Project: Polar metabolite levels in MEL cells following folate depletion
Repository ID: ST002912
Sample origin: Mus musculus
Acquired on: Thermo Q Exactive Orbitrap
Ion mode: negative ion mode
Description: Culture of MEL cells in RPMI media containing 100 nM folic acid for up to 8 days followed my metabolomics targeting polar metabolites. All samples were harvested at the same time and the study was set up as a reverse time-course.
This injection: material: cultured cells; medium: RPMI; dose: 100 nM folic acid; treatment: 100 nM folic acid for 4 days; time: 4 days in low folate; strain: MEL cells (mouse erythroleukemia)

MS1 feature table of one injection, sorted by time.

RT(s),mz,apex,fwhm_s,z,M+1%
385,306.052,1.5e5,22,-,-
385,367.016,1.2e5,40,-,-
385,153.055,1.1e5,14,-,-
385,103.004,9.7e4,40,-,-
385,156.054,7.4e4,27,-,-
385,114.025,6.5e4,46,-,-
385,389.054,5.9e4,30,-,-
385,129.059,5.5e4,55,-,-
385,332.985,3.6e4,14,-,-
386,401.059,4.8e5,27,1,15
386,89.027,2.6e5,22,-,-
386,115.021,2.5e5,58,-,-
386,288.054,2.1e5,32,-,-
386,385.027,2.0e5,27,-,-
386,226.013,2.0e5,56,-,-
386,355.053,1.7e5,54,-,-
386,261.043,1.2e5,33,-,-
386,127.999,1.1e5,35,-,-
386,353.037,7.6e4,20,-,-
386,89.003,7.5e4,26,-,-
386,149.035,7.4e4,33,-,-
386,408.061,7.0e4,26,-,-
386,287.058,7.0e4,13,-,-
386,405.030,6.4e4,23,-,-
386,228.010,6.2e4,62,-,-
386,321.067,5.9e4,14,-,-
386,129.029,4.7e4,23,-,-
386,118.005,4.1e4,48,-,-
386,219.015,4.0e4,45,-,-
388,263.041,2.9e5,36,1,18
388,129.025,1.8e5,35,-,-
388,191.029,1.0e5,33,-,-
388,325.019,8.2e4,20,-,-
388,129.039,7.8e4,6,-,-
388,233.047,6.8e4,35,-,-
388,372.027,5.3e4,26,-,-
388,164.057,5.0e4,24,-,-
388,337.042,4.8e4,12,-,-
388,277.182,4.3e4,10,-,-
389,250.057,1.3e5,29,-,-
389,152.036,7.8e4,43,-,-
389,271.027,6.9e4,27,-,-
389,238.128,4.8e4,26,-,-
389,125.900,4.6e4,26,-,-
389,156.006,4.5e4,32,-,-
389,269.213,4.1e4,35,-,-
389,228.206,3.7e4,25,-,-
389,196.986,3.7e4,20,-,-
391,385.053,1.9e5,30,-,-
391,343.030,4.5e4,25,-,-
391,221.082,4.2e4,37,-,-
391,249.150,3.8e4,17,-,-
392,87.009,5.4e5,29,-,-
392,313.005,5.5e4,48,-,-
392,118.023,5.3e4,46,-,-
392,173.082,3.5e4,9,-,-
392,230.998,3.5e4,25,-,-
394,187.049,2.3e5,42,-,-
394,100.041,9.4e4,25,-,-
394,270.977,5.3e4,46,-,-
394,119.002,4.7e4,16,-,-
394,205.160,3.9e4,22,-,-
394,325.167,3.5e4,14,-,-
394,306.077,3.3e4,33,-,-
395,280.105,8.3e4,17,-,-
395,114.936,7.9e4,30,-,-
395,182.989,5.3e4,51,-,-
395,385.004,3.8e4,10,-,-
395,267.234,3.5e4,31,-,-
395,220.179,2.6e4,20,-,-
395,190.949,2.5e4,12,-,-
396,156.002,8.8e4,89,-,-
396,306.065,6.1e4,19,-,-
396,211.009,5.9e4,42,-,-
396,394.100,5.6e4,17,-,-
396,412.111,4.6e4,17,-,-
396,171.028,4.2e4,9,-,-
396,356.056,3.4e4,9,-,-
396,173.027,3.3e4,36,-,-
396,135.046,3.2e4,35,-,-
396,157.051,3.0e4,50,-,-
396,242.079,2.9e4,25,-,-
396,156.944,2.9e4,38,-,-
398,114.025,5.6e4,16,-,-
398,179.015,4.7e4,49,-,-
398,170.083,3.8e4,28,-,-
398,172.971,2.7e4,17,-,-
399,220.083,1.1e5,25,-,-
399,136.992,4.7e4,19,-,-
399,109.041,4.6e4,43,-,-
399,414.127,4.4e4,15,-,-
399,303.056,3.2e4,12,-,-
399,80.012,3.1e4,12,-,-
399,275.998,3.0e4,31,-,-
401,320.117,5.0e4,16,-,-
401,422.113,4.2e4,19,-,-
401,198.022,3.7e4,16,-,-
401,146.025,3.1e4,23,-,-
402,129.039,1.2e5,13,-,-
402,282.120,5.5e4,19,-,-
402,352.214,4.8e4,47,-,-
402,281.151,3.1e4,35,-,-
402,125.036,2.8e4,32,-,-
402,277.145,2.8e4,15,-,-
404,100.012,9.0e4,12,-,-
404,114.936,5.4e4,13,-,-
404,140.036,4.2e4,22,-,-
404,169.088,2.8e4,27,-,-
405,153.031,2.5e4,27,-,-
407,233.155,5.2e4,32,-,-
407,157.006,3.4e4,19,-,-
408,255.001,5.2e4,61,-,-
408,277.182,2.8e4,25,-,-
410,285.095,8.4e4,15,-,-
410,127.004,7.5e4,15,-,-
410,132.868,5.6e4,38,-,-
410,213.187,3.3e4,30,-,-
410,103.040,3.0e4,36,-,-
410,261.006,2.4e4,19,-,-
411,150.043,2.3e5,16,-,-
411,233.043,4.6e4,10,-,-
411,139.052,3.6e4,19,-,-
411,235.999,2.7e4,23,-,-
411,191.057,2.6e4,12,-,-
412,263.016,6.9e4,59,-,-
412,234.984,6.2e4,71,-,-
412,233.041,3.4e4,10,-,-
412,253.998,3.1e4,10,-,-
412,232.980,2.6e4,15,-,-
414,117.005,2.3e5,49,-,-
414,129.039,1.3e5,10,-,-
414,125.901,7.1e4,20,-,-
414,191.011,5.1e4,24,-,-
414,137.025,2.9e4,33,-,-
414,249.150,2.9e4,14,-,-
414,127.015,2.7e4,14,-,-
414,327.058,2.5e4,18,-,-
415,243.063,1.2e5,18,-,-
415,161.013,4.8e4,41,-,-
415,185.155,2.9e4,20,-,-
415,300.018,2.8e4,36,-,-
415,143.035,2.7e4,17,-,-
417,316.988,2.6e4,21,-,-
417,199.023,2.5e4,7,-,-
418,159.015,3.2e5,41,-,-
418,418.131,3.3e4,10,-,-
418,204.971,3.0e4,24,-,-
420,156.991,1.1e5,31,-,-
420,417.573,4.2e4,8,-,-
420,183.987,4.1e4,20,-,-
420,221.025,3.8e4,29,-,-
420,143.992,3.1e4,14,-,-
420,168.013,3.0e4,30,-,-
420,276.995,2.6e4,23,-,-
421,203.024,1.3e5,21,-,-
421,191.029,3.9e4,12,-,-
421,340.205,2.7e4,23,-,-
424,114.981,6.6e4,53,-,-
424,120.039,5.0e4,21,-,-
424,143.047,3.6e4,17,-,-
426,174.993,3.8e5,30,-,-
426,132.982,3.6e5,41,-,-
426,217.084,1.7e5,13,-,-
426,238.010,5.0e4,48,-,-
426,144.067,3.9e4,22,-,-
426,258.922,2.6e4,34,-,-
428,217.004,4.8e5,24,1,7
428,292.032,3.7e5,71,1,13
428,240.970,8.5e4,26,-,-
428,125.900,8.4e4,12,-,-
428,322.116,6.6e4,12,-,-
428,128.030,5.8e4,9,-,-
428,160.016,5.8e4,37,-,-
428,242.967,5.8e4,33,-,-
428,244.966,4.2e4,22,-,-
428,236.993,3.3e4,22,-,-
431,100.004,4.0e5,116,-,-
431,99.007,3.8e5,66,-,-
431,72.993,2.7e5,198,-,-
431,319.079,2.0e5,12,-,-
431,283.079,9.0e4,50,-,-
431,210.039,8.4e4,9,-,-
431,147.947,6.9e4,34,-,-
431,280.044,5.2e4,14,-,-
431,254.034,5.2e4,50,-,-
431,127.040,4.5e4,41,-,-
433,338.074,4.8e5,9,-,-
433,150.018,3.2e5,9,-,-
433,176.057,2.0e5,9,-,-
433,134.050,1.7e5,7,-,-
433,116.036,1.6e5,23,-,-
433,187.073,1.6e5,9,-,-
433,207.052,1.5e5,67,-,-
433,213.013,1.1e5,9,-,-
433,129.033,8.7e4,7,-,-
433,324.035,5.5e4,9,-,-
433,189.077,5.0e4,12,-,-
433,147.067,4.3e4,31,-,-
435,253.032,4.7e5,40,-,-
435,111.020,4.7e5,12,-,-
435,347.038,3.6e5,9,-,-
435,192.034,3.3e5,14,-,-
435,259.130,2.3e5,12,-,-
435,171.067,2.3e5,48,-,-
435,270.102,2.0e5,67,-,-
435,172.026,1.8e5,14,-,-
435,173.046,1.4e5,9,-,-
435,189.041,1.4e5,12,-,-
435,187.025,1.4e5,9,-,-
435,247.047,1.4e5,7,-,-
435,74.025,1.0e5,14,-,-
435,114.937,9.7e4,88,-,-
435,175.062,9.5e4,9,-,-
435,219.015,8.8e4,14,-,-
435,254.027,8.7e4,42,-,-
435,137.036,8.7e4,30,-,-
435,271.042,7.2e4,14,-,-
435,233.079,6.1e4,20,-,-
435,137.004,5.8e4,14,-,-
435,349.043,5.4e4,9,-,-
435,103.040,5.2e4,12,-,-
435,104.036,4.9e4,12,-,-
435,157.015,4.8e4,9,-,-
435,127.077,3.7e4,14,-,-
437,75.009,4.8e5,11,-,-
437,349.054,4.5e5,11,1,14
437,113.036,3.7e5,9,-,-
437,123.902,2.9e5,95,-,-
437,146.966,2.0e5,11,-,-
437,136.041,1.3e5,11,-,-
437,121.082,1.2e5,11,-,-
437,272.027,8.6e4,48,-,-
437,127.004,7.6e4,29,-,-
437,410.565,6.8e4,9,-,-
437,183.987,6.3e4,14,-,-
437,140.987,6.2e4,9,-,-
437,124.992,5.6e4,9,-,-
437,379.017,5.1e4,11,-,-
437,331.043,4.0e4,9,-,-
437,245.115,3.9e4,9,-,-
437,273.025,3.9e4,9,-,-
437,164.979,3.9e4,53,-,-
437,221.083,3.9e4,30,-,-
437,185.082,3.8e4,35,-,-
437,130.931,3.7e4,9,-,-
437,356.094,3.6e4,11,-,-
437,187.062,3.3e4,14,-,-
437,170.083,3.1e4,16,-,-
440,187.098,1.6e5,18,-,-
440,125.900,1.1e5,11,-,-
440,242.080,7.9e4,11,-,-
440,116.935,5.2e4,44,-,-
440,155.047,5.1e4,16,-,-
440,384.062,5.0e4,9,-,-
440,282.085,4.9e4,11,-,-
440,238.128,3.3e4,9,-,-
440,158.127,2.8e4,16,-,-
442,173.057,5.5e5,14,-,-
442,151.026,8.8e4,9,-,-
442,238.095,6.6e4,14,-,-
442,172.047,5.7e4,14,-,-
442,232.925,4.4e4,11,-,-
442,140.072,3.1e4,11,-,-
444,390.038,2.5e5,25,-,-
444,392.049,1.5e5,74,-,-
444,191.011,1.4e5,18,-,-
444,129.014,1.1e5,14,-,-
444,290.100,1.1e5,11,-,-
444,129.026,9.8e4,14,-,-
444,164.058,9.0e4,16,-,-
444,240.111,6.4e4,14,-,-
444,389.054,5.5e4,18,-,-
444,296.027,4.7e4,21,-,-
444,266.152,2.9e4,11,-,-
444,365.056,2.9e4,9,-,-
444,293.035,2.6e4,9,-,-
447,115.004,3.8e5,16,-,-
447,261.006,7.2e4,21,-,-
447,149.034,7.1e4,67,-,-
447,118.999,6.0e4,25,-,-
447,429.153,5.3e4,9,-,-
447,455.099,5.1e4,16,-,-
447,112.041,5.1e4,18,-,-
447,325.069,5.1e4,14,-,-
447,166.997,4.4e4,25,-,-
447,820.577,4.3e4,14,-,-
447,353.037,3.9e4,18,-,-
447,107.934,3.9e4,14,-,-
447,166.023,3.7e4,9,-,-
447,129.059,3.6e4,51,-,-
447,228.206,3.2e4,37,-,-
447,231.013,3.1e4,9,-,-
447,162.013,2.9e4,11,-,-
447,88.012,2.8e4,18,-,-
449,784.157,4.7e5,16,1,28
449,116.960,3.4e5,74,-,-
449,391.573,3.2e5,18,2,31
449,103.999,2.6e5,30,-,-
449,392.037,1.7e5,25,1,18
449,373.023,1.6e5,16,-,-
449,293.998,1.5e5,23,-,-
449,129.025,1.3e5,34,-,-
449,129.015,1.1e5,18,-,-
449,129.039,1.1e5,14,-,-
449,126.905,1.1e5,14,-,-
449,376.120,8.2e4,14,-,-
449,114.060,8.2e4,16,-,-
449,125.900,8.2e4,11,-,-
449,387.020,6.8e4,30,-,-
449,318.933,6.7e4,11,-,-
449,369.009,5.4e4,16,-,-
449,221.155,4.4e4,41,-,-
449,114.024,3.4e4,11,-,-
449,192.040,3.3e4,14,-,-
449,192.088,3.1e4,9,-,-
449,100.988,3.0e4,9,-,-
451,135.945,3.0e5,37,-,-
451,194.992,3.0e5,71,-,-
451,390.050,2.1e5,25,-,-
451,213.002,1.6e5,67,-,-
451,217.017,1.4e5,18,-,-
451,137.941,1.1e5,78,-,-
451,191.012,9.8e4,14,-,-
451,191.028,9.4e4,23,-,-
451,138.942,7.4e4,60,-,-
451,187.109,6.5e4,11,-,-
451,230.079,5.4e4,14,-,-
451,216.016,4.9e4,32,-,-
451,119.067,4.9e4,11,-,-
451,168.051,4.8e4,16,-,-
451,281.016,4.6e4,46,-,-
451,211.098,4.5e4,32,-,-
451,166.044,4.3e4,23,-,-
451,137.987,3.8e4,18,-,-
451,408.048,3.6e4,37,-,-
451,267.234,3.4e4,30,-,-
451,190.950,3.2e4,23,-,-
451,118.958,3.1e4,11,-,-
451,343.029,2.7e4,11,-,-
453,144.976,2.5e5,78,-,-
453,166.958,5.4e4,60,-,-
453,122.025,4.4e4,11,-,-
453,227.093,4.3e4,21,-,-
453,423.060,3.9e4,23,-,-
453,269.213,3.6e4,16,-,-
453,325.167,3.2e4,18,-,-
453,290.089,3.0e4,9,-,-
453,168.082,2.8e4,16,-,-
453,249.150,2.7e4,14,-,-
453,206.047,2.4e4,9,-,-
456,191.012,1.1e5,25,-,-
456,366.041,9.4e4,67,-,-
456,228.051,5.5e4,18,-,-
456,159.067,4.3e4,14,-,-
456,156.067,3.9e4,16,-,-
456,112.004,3.7e4,21,-,-
456,127.077,3.5e4,30,-,-
456,254.221,3.1e4,14,-,-
456,140.072,3.1e4,9,-,-
456,270.946,2.8e4,9,-,-
458,96.978,2.6e5,39,-,-
458,372.972,2.2e5,76,-,-
458,160.950,1.1e5,76,-,-
458,125.900,7.2e4,11,-,-
458,151.002,6.3e4,62,-,-
458,205.036,4.2e4,14,-,-
458,163.062,3.4e4,16,-,-
458,155.072,3.4e4,41,-,-
458,138.988,3.3e4,9,-,-
458,160.062,3.3e4,25,-,-
458,238.109,3.0e4,9,-,-
460,420.146,4.8e5,30,1,17
460,202.049,4.1e5,14,1,9
460,186.087,2.9e5,16,-,-
460,212.076,2.8e5,23,-,-
460,189.091,2.7e5,16,-,-
460,261.062,2.3e5,21,-,-
460,218.023,6.8e4,14,-,-
460,372.095,6.5e4,11,-,-
460,376.067,5.8e4,14,-,-
460,354.084,5.7e4,11,-,-
460,132.031,5.5e4,18,-,-
460,163.041,4.4e4,11,-,-
460,120.973,4.1e4,55,-,-
460,158.083,4.0e4,34,-,-
460,205.092,3.8e4,14,-,-
463,120.067,1.4e5,16,-,-
463,152.535,8.4e4,11,-,-
463,266.071,8.2e4,16,-,-
463,134.046,7.0e4,30,-,-
463,192.052,6.4e4,14,-,-
463,412.111,6.4e4,48,-,-
463,302.137,5.9e4,14,-,-
463,179.036,5.9e4,11,-,-
463,284.268,5.5e4,32,-,-
463,112.041,5.4e4,7,-,-
463,242.042,4.6e4,14,-,-
463,213.016,3.4e4,9,-,-
463,429.153,3.0e4,14,-,-
463,125.036,2.8e4,14,-,-
